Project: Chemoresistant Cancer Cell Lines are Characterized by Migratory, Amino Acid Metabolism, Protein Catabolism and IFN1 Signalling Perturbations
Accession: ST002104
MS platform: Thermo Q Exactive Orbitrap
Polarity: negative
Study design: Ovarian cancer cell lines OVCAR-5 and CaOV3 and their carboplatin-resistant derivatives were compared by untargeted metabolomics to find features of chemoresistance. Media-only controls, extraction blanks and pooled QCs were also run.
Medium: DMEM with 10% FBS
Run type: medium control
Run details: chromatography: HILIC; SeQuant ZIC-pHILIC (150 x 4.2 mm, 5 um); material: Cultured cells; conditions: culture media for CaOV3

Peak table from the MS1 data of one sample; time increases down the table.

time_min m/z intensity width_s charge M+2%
10.81 677.4952 8.3e5 38 1 -
10.81 130.0952 8.1e5 15 - -
10.81 320.9137 7.5e5 13 - -
10.81 407.8478 6.6e5 16 - -
10.81 138.8598 4.8e5 17 - -
10.81 329.8790 3.7e5 12 - -
10.81 173.0451 2.5e5 15 - -
10.81 213.8628 2.0e5 16 - -
10.81 225.1490 1.9e5 19 - -
10.82 227.9854 1.9e6 11 - -
10.82 452.3313 1.1e6 36 - -
10.82 293.1756 6.0e5 44 - -
10.82 405.8500 3.7e5 16 - -
10.82 130.1063 2.9e5 11 - -
10.82 139.0068 2.7e5 34 - -
10.82 106.9805 1.7e5 13 - -
10.84 229.9831 1.3e6 14 - -
10.84 210.0194 1.1e6 10 - -
10.84 372.2211 4.9e5 40 - -
10.84 327.8813 4.4e5 12 - -
10.84 171.8712 3.0e5 24 - -
10.84 302.7958 1.9e5 20 - -
10.84 123.8968 1.8e5 49 - -
10.85 118.8967 1.6e6 26 - -
10.85 159.8865 1.0e6 22 - -
10.85 325.1018 6.3e5 8 - -
10.85 199.1700 4.7e5 137 - -
10.85 155.0017 3.4e5 12 - -
10.85 169.0979 3.3e5 17 - -
10.85 433.1394 3.2e5 14 - -
10.85 324.1062 2.1e5 8 - -
10.85 381.2025 2.1e5 22 - -
10.87 146.0456 1.8e6 27 - -
10.87 211.0471 4.1e5 25 - -
10.87 265.0493 3.0e5 12 - -
10.87 231.9803 2.8e5 13 - -
10.87 180.8716 2.3e5 21 - -
10.87 299.7629 1.9e5 24 - -
10.87 203.8083 1.8e5 8 - -
10.88 103.0147 1.7e6 13 - -
10.88 161.8843 7.7e5 21 - -
10.88 169.8731 4.5e5 16 - -
10.88 205.8059 2.4e5 8 - -
10.88 324.0253 1.9e5 7 - -
10.88 597.3858 1.9e5 14 - -
10.90 96.9353 1.8e6 76 - -
10.90 214.7976 1.0e6 20 - -
10.90 321.9736 3.0e5 10 - -
10.90 324.7570 2.0e5 18 - -
10.90 294.0263 1.8e5 15 - -
10.91 236.7585 1.3e6 21 - -
10.91 228.9078 7.8e5 14 - -
10.91 139.8968 5.8e5 12 - -
10.91 249.7814 4.3e5 47 - -
10.91 208.8333 3.5e5 23 - -
10.91 809.5127 2.1e5 13 - -
10.91 238.7561 2.1e5 14 - -
10.91 304.7936 2.1e5 16 - -
10.91 215.8607 1.8e5 9 - -
10.93 212.7997 8.1e5 15 - -
10.93 230.9054 6.4e5 13 - -
10.93 216.7950 6.3e5 13 - -
10.93 141.8944 3.8e5 11 - -
10.93 305.7278 2.9e5 17 - -
10.93 321.6959 2.4e5 15 - -
10.93 247.7833 2.2e5 20 - -
10.93 178.8733 2.2e5 19 - -
10.93 243.9437 2.1e5 22 - -
10.94 187.8390 3.3e5 22 - -
10.94 341.0591 3.3e5 11 - -
10.94 322.7592 2.8e5 20 - -
10.94 243.9258 2.8e5 10 - -
10.94 231.8288 2.4e5 20 - -
10.94 205.7991 2.3e5 20 - -
10.94 203.8020 2.2e5 16 - -
10.96 126.0194 7.4e5 26 - -
10.96 259.1294 4.5e5 11 - -
10.96 241.9282 3.3e5 16 - -
10.96 392.6631 2.3e5 8 - -
10.97 583.3452 9.0e5 11 1 -
10.97 226.1641 6.8e5 46 - -
10.97 294.1188 1.8e5 13 - -
10.99 294.7990 2.7e5 8 - -
10.99 166.0797 2.3e5 12 - -
10.99 343.0569 2.3e5 5 - -
11.00 189.8370 4.0e5 19 - -
11.00 205.8580 2.1e5 12 - -
11.00 293.1136 2.1e5 11 - -
11.00 203.8597 1.7e5 14 - -
11.02 159.0659 4.1e5 14 - -
11.02 233.8265 3.0e5 21 - -
11.02 250.0361 2.4e5 15 - -
11.02 215.0668 2.3e5 17 - -
11.03 182.0128 4.0e5 15 - -
11.03 157.0502 2.3e5 33 - -
11.03 453.3342 2.0e5 25 - -
11.03 375.2745 1.9e5 15 - -
11.05 314.1272 5.5e5 11 - -
11.05 478.6231 5.0e5 26 - -
11.05 320.7613 2.0e5 23 - -
11.05 241.2171 1.8e5 14 - -
11.06 476.6255 1.7e6 26 - -
11.06 492.5936 6.0e5 18 - -
11.06 205.8668 4.1e5 26 - -
11.06 382.7014 2.7e5 24 - -
11.06 392.6973 2.7e5 13 - -
11.06 147.0296 2.4e5 25 - -
11.06 374.7313 2.3e5 17 - -
11.06 390.6987 1.9e5 10 - -
11.08 227.9763 9.0e5 13 - -
11.08 175.0608 4.5e5 46 - -
11.08 239.0591 3.8e5 14 - -
11.08 425.8047 2.4e5 13 - -
11.08 242.9626 2.1e5 10 - -
11.09 359.0160 1.6e6 11 - -
11.09 229.9737 5.5e5 12 - -
11.09 600.3782 4.9e5 16 1 -
11.09 494.5921 4.3e5 17 - -
11.09 487.3051 3.7e5 13 - -
11.09 137.0435 3.0e5 13 - -
11.09 336.8722 2.8e5 16 - -
11.09 339.0078 2.7e5 14 - -
11.11 470.6316 1.1e6 18 - -
11.11 399.6651 9.1e5 34 - -
11.11 171.0659 6.1e5 14 - -
11.11 319.0764 3.3e5 11 - -
11.11 188.0358 2.8e5 11 - -
11.11 267.9682 2.4e5 16 - -
11.11 334.8745 2.3e5 13 - -
11.11 813.3676 2.3e5 13 1 -
11.11 232.0253 2.1e5 14 - -
11.12 361.0137 9.4e5 10 - -
11.12 189.0763 1.9e5 11 - -
11.14 154.0572 1.0e6 11 - -
11.14 96.9695 3.9e5 91 - -
11.14 360.0187 2.3e5 10 - -
11.14 742.4975 2.0e5 27 - -
11.14 559.5640 2.0e5 16 - -
11.14 488.5979 1.8e5 26 - -
11.14 307.7607 1.8e5 49 - -
11.15 305.7623 6.7e5 24 - -
11.15 561.5616 5.2e5 14 - -
11.15 565.5578 5.0e5 16 - -
11.15 826.5465 2.7e5 13 1 -
11.15 227.9667 2.5e5 19 - -
11.15 394.6956 2.0e5 19 - -
11.15 567.5562 1.8e5 19 - -
11.17 589.1983 5.6e5 15 1 -
11.17 597.3852 1.8e5 17 - -
11.18 585.2031 1.1e6 22 1 108
11.18 563.5597 6.9e5 17 - -
11.18 490.5956 5.4e5 16 - -
11.18 168.0498 3.3e5 36 - -
11.18 307.8668 2.4e5 17 - -
11.18 581.5255 1.8e5 10 - -
11.18 496.5888 1.8e5 14 - -
11.20 210.8631 2.8e5 17 - -
11.20 158.0456 1.9e5 20 - -
11.20 325.1068 1.8e5 6 - -
11.22 286.9383 5.8e5 14 - -
11.22 288.9363 5.3e5 14 - -
11.22 588.2033 3.9e5 19 - -
11.23 176.0562 4.4e5 14 - -
11.23 221.8614 1.9e5 14 - -
11.25 130.9309 2.5e5 26 - -
11.25 301.7935 2.2e5 16 - -
11.25 219.8635 1.9e5 29 - -
11.29 212.8615 2.3e5 20 - -
11.29 265.0040 2.2e5 17 - -
11.29 202.1193 2.0e5 17 - -
11.31 286.0537 3.1e5 19 - -
11.31 265.0565 1.8e5 13 - -
11.32 215.1093 3.1e5 16 - -
11.32 469.0905 1.7e5 6 - -
11.34 225.0642 8.0e5 16 1 -
11.34 292.7328 1.9e5 17 - -
11.34 196.8318 1.9e5 11 - -
11.35 741.4953 7.3e5 44 - -
11.35 573.1141 4.9e5 15 1 -
11.35 187.0973 4.0e5 15 - -
11.35 294.7301 2.6e5 14 - -
11.35 296.7278 1.9e5 14 - -
11.35 215.0667 1.8e5 10 - -
11.37 283.0776 5.1e5 11 - -
11.37 414.1695 4.1e5 16 - -
11.37 205.7998 2.1e5 16 - -
11.37 203.8187 2.1e5 23 - -
11.37 203.8025 2.0e5 15 - -
11.43 313.9570 1.8e5 9 - -
11.44 303.7303 4.5e5 21 - -
11.44 407.6563 3.8e5 40 - -
11.44 205.8579 2.3e5 16 - -
11.46 288.0595 2.5e5 9 - -
11.46 101.9806 2.1e5 22 - -
11.46 121.0292 1.9e5 15 - -
11.46 269.7452 1.7e5 18 - -
11.47 140.9124 3.2e5 15 - -
11.47 325.6914 2.1e5 17 - -
11.47 392.6626 1.8e5 40 - -
11.49 241.8169 5.2e5 17 - -
